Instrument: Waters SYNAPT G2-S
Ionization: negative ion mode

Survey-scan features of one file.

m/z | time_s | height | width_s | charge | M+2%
788.764 | 54 | 1.6e3 | 5 | - | -
684.739 | 54 | 1.6e3 | 5 | - | -
350.893 | 54 | 1.5e3 | 5 | - | -
532.790 | 54 | 1.5e3 | 6 | - | -
872.725 | 54 | 1.5e3 | 5 | - | -
972.661 | 54 | 1.5e3 | 5 | - | -
434.855 | 54 | 1.3e3 | 5 | - | -
296.882 | 54 | 1.3e3 | 4 | - | -
137.036 | 54 | 1.2e3 | 13 | - | -
282.906 | 54 | 1.2e3 | 5 | - | -
327.992 | 54 | 1.1e3 | 6 | - | -
518.816 | 54 | 9.9e2 | 5 | - | -
320.033 | 54 | 9.7e2 | 6 | - | -
940.709 | 54 | 9.6e2 | 5 | - | -
312.019 | 54 | 9.5e2 | 6 | - | -
738.750 | 54 | 9.0e2 | 5 | - | -
772.790 | 54 | 8.8e2 | 5 | - | -
418.881 | 54 | 8.7e2 | 5 | - | -
411.952 | 54 | 8.7e2 | 5 | - | -
612.857 | 54 | 7.9e2 | 4 | - | -
334.920 | 54 | 7.6e2 | 5 | - | -
343.966 | 54 | 6.5e2 | 4 | - | -
1126.603 | 54 | 6.4e2 | 5 | - | -
596.882 | 54 | 6.4e2 | 6 | - | -
1084.678 | 54 | 6.3e2 | 5 | - | -
616.753 | 54 | 5.6e2 | 5 | - | -
644.803 | 54 | 5.6e2 | 6 | - | -
252.046 | 54 | 5.5e2 | 4 | - | -
956.687 | 55 | 1.3e3 | 5 | - | -
670.765 | 55 | 1.2e3 | 5 | - | -
384.935 | 55 | 1.2e3 | 7 | - | -
704.802 | 55 | 1.2e3 | 5 | - | -
620.842 | 55 | 1.1e3 | 5 | - | -
1108.633 | 55 | 1.0e3 | 5 | - | -
856.751 | 55 | 1.0e3 | 5 | - | -
536.882 | 55 | 9.5e2 | 6 | - | -
395.980 | 55 | 9.4e2 | 8 | - | -
822.714 | 55 | 9.2e2 | 5 | - | -
688.828 | 55 | 5.9e2 | 6 | - | -
174.956 | 57 | 4.3e3 | 4 | - | -
